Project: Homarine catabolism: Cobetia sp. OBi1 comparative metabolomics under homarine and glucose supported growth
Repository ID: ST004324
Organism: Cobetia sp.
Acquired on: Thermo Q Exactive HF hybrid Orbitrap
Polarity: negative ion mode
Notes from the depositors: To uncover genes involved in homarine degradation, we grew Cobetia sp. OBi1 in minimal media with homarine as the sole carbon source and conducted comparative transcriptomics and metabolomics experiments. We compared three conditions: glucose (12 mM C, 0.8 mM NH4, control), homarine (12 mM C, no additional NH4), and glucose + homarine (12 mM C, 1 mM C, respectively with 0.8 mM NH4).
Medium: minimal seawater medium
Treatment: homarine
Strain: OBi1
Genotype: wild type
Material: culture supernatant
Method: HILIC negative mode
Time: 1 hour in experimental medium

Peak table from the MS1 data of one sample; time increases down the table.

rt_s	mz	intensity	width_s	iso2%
233	205.007	2.3e5	16	-
233	96.984	2.0e5	164	-
233	114.029	9.4e4	15	-
233	166.050	8.0e4	73	-
234	141.001	2.2e5	52	-
234	133.991	7.1e4	27	-
234	239.096	6.5e4	18	-
235	238.018	2.9e5	21	-
235	87.008	8.1e4	55	-
235	489.036	7.1e4	51	-
235	87.019	6.0e4	10	-
235	157.086	5.3e4	9	-
236	114.935	1.7e5	12	-
236	165.019	1.6e5	40	-
236	243.993	1.5e5	26	-
236	272.884	8.2e4	43	-
236	292.193	7.8e4	44	-
236	310.903	7.3e4	51	-
236	358.132	5.5e4	11	-
237	356.977	2.2e5	73	-
237	229.025	8.5e4	13	-
237	181.992	7.6e4	8	-
239	139.998	9.0e4	24	-
239	329.996	5.8e4	22	-
240	108.996	1.6e5	22	-
240	117.018	5.5e4	13	-
241	143.071	6.7e4	8	-
241	322.070	6.3e4	8	-
241	329.012	5.6e4	7	-
242	61.002	2.3e5	6	-
242	131.071	1.0e5	26	-
242	115.003	6.5e4	21	-
242	165.981	6.0e4	7	-
243	187.061	8.9e4	33	-
243	161.045	6.9e4	40	-
243	168.050	6.1e4	12	-
243	149.060	5.8e4	25	-
244	113.035	1.7e5	7	-
244	169.098	9.7e4	95	-
244	99.019	7.4e4	18	-
244	241.218	6.8e4	18	-
244	265.158	6.6e4	7	-
244	188.986	4.9e4	10	-
245	82.029	1.8e5	4	-
245	61.036	9.8e4	34	-
245	148.051	9.4e4	15	-
245	97.040	8.4e4	42	-
245	412.059	7.4e4	31	-
245	353.981	6.6e4	13	-
245	173.046	5.7e4	7	-
245	170.996	5.6e4	9	-
245	212.017	9.5e4	11	-
245	167.002	6.5e4	41	-
246	293.177	1.9e5	127	-
246	114.935	1.5e5	12	-
246	201.509	7.3e4	17	-
246	283.630	6.5e4	21	-
247	113.035	2.3e5	42	-
247	65.997	1.5e5	10	-
247	146.024	1.3e5	50	-
247	239.096	7.4e4	9	-
247	107.024	6.6e4	23	-
248	137.035	4.1e5	19	-
248	188.093	5.1e4	14	-
249	132.056	3.6e5	7	-
249	120.056	1.9e5	9	-
249	171.067	1.6e5	17	-
249	130.040	1.4e5	9	-
249	118.040	1.3e5	6	-
249	107.043	1.3e5	16	-
249	121.051	1.1e5	13	-
250	126.904	1.4e5	21	-
250	208.934	6.6e4	29	-
250	185.154	5.3e4	7	-
251	258.922	7.1e4	46	-
251	155.946	6.2e4	17	-
253	95.975	1.1e5	40	-
253	188.035	9.4e4	20	-
253	229.993	8.8e4	29	-
253	239.096	8.2e4	7	-
253	339.905	7.9e4	12	-
253	277.072	5.5e4	12	-
254	190.002	3.0e5	25	-
255	229.001	1.7e5	44	-
255	265.896	1.1e5	19	-
255	74.024	8.1e4	21	-
255	157.086	5.2e4	8	-
256	261.097	2.5e5	30	-
256	497.174	1.3e5	5	-
256	299.093	7.8e4	29	-
256	249.971	6.3e4	12	-
256	151.040	6.0e4	5	-
256	474.288	5.1e4	7	-
256	161.035	4.0e5	27	-
256	80.011	9.3e4	105	-
256	212.017	7.4e4	7	-
256	164.035	6.7e4	27	-
256	298.157	5.4e4	7	-
256	61.004	5.1e4	14	-
257	219.992	1.7e5	15	-
257	141.001	1.6e5	5	-
257	109.941	1.3e5	51	-
257	239.140	1.1e5	120	-
257	74.993	9.6e4	30	-
257	111.937	7.0e4	61	-
257	168.050	5.8e4	16	-
257	241.073	5.1e4	6	-
258	448.181	7.8e4	6	-
258	226.018	7.0e4	8	-
259	313.932	2.3e5	12	-
260	61.027	7.8e4	74	-
260	250.145	7.4e4	26	-
261	329.996	7.7e4	14	-
261	253.087	7.2e4	5	-
261	340.204	5.1e4	16	-
262	136.948	4.8e4	11	-
262	96.008	4.8e4	8	-
264	161.045	1.7e5	13	-
264	61.017	1.7e5	4	-
264	229.018	9.0e4	19	-
264	61.036	7.4e4	9	-
266	101.023	8.2e4	10	-
266	99.019	7.6e4	5	-
269	61.001	3.7e5	51	-
269	139.937	1.1e5	7	-
270	227.202	2.1e5	135	-
272	61.861	2.1e5	4	-
272	123.021	1.3e5	5	-
273	61.998	2.2e5	23	-
274	320.983	2.9e5	17	-
274	115.920	1.8e5	13	-
274	61.952	1.6e5	10	-
275	304.087	1.8e5	17	-
276	300.088	1.6e5	9	-
277	61.975	1.2e5	10	-
278	241.899	3.5e5	18	-
278	109.040	2.0e5	7	-
279	61.017	1.9e5	12	-
280	61.962	3.1e5	15	-
280	62.032	2.2e5	5	-
280	88.003	1.5e5	7	-
281	114.935	2.0e5	33	-
281	61.968	1.3e5	6	-
284	121.029	1.8e5	9	-
285	305.932	2.5e5	27	-
285	141.001	2.2e5	28	-
285	248.894	1.8e5	23	-
289	248.081	3.0e5	13	-
289	215.997	2.9e5	29	-
290	93.034	2.3e5	8	-
290	304.087	2.2e5	6	-
291	62.032	3.1e5	10	-
291	61.975	2.3e5	8	-
292	300.088	1.7e5	6	-
293	61.942	2.9e5	17	-
296	126.904	2.1e5	7	-
297	62.023	3.0e5	27	-
299	183.037	3.1e5	9	-
301	211.953	2.7e5	43	-
301	62.002	2.8e5	12	-
306	339.201	3.3e5	147	-
306	115.920	3.0e5	6	-
308	62.013	3.3e5	4	-
310	62.000	3.9e5	12	-
313	237.125	2.9e5	14	-
315	123.466	2.2e5	22	-
316	62.008	2.9e5	11	-
317	157.123	2.2e5	8	-
319	123.376	1.8e5	8	-
320	200.002	3.6e5	7	-
329	213.073	4.0e5	32	-
330	339.201	2.7e5	9	-
331	111.064	3.3e5	6	-
332	96.976	3.7e5	11	-
333	61.968	3.8e5	7	-
337	123.378	2.9e5	16	-
339	62.001	3.3e5	7	-
347	123.400	3.0e5	8	-
350	123.446	3.6e5	25	-
351	184.007	3.3e5	6	-
352	213.073	2.9e5	10	-
353	205.007	3.5e5	13	-
353	62.002	3.4e5	15	-
353	62.006	2.7e5	11	-
354	273.077	3.9e5	20	-
354	180.094	3.9e5	12	-
355	303.936	3.7e5	8	-
355	61.968	2.6e5	10	-
356	209.999	4.0e5	8	-
356	214.081	3.2e5	15	-
356	73.028	2.3e5	15	-
357	363.973	3.1e5	13	-
357	93.053	2.9e5	6	-
357	319.991	2.5e5	11	-
358	154.014	3.2e5	16	-
359	227.630	2.9e5	10	-
359	244.898	2.4e5	9	-
360	161.913	3.9e5	8	-
360	425.013	3.2e5	10	-
360	61.974	2.9e5	5	-
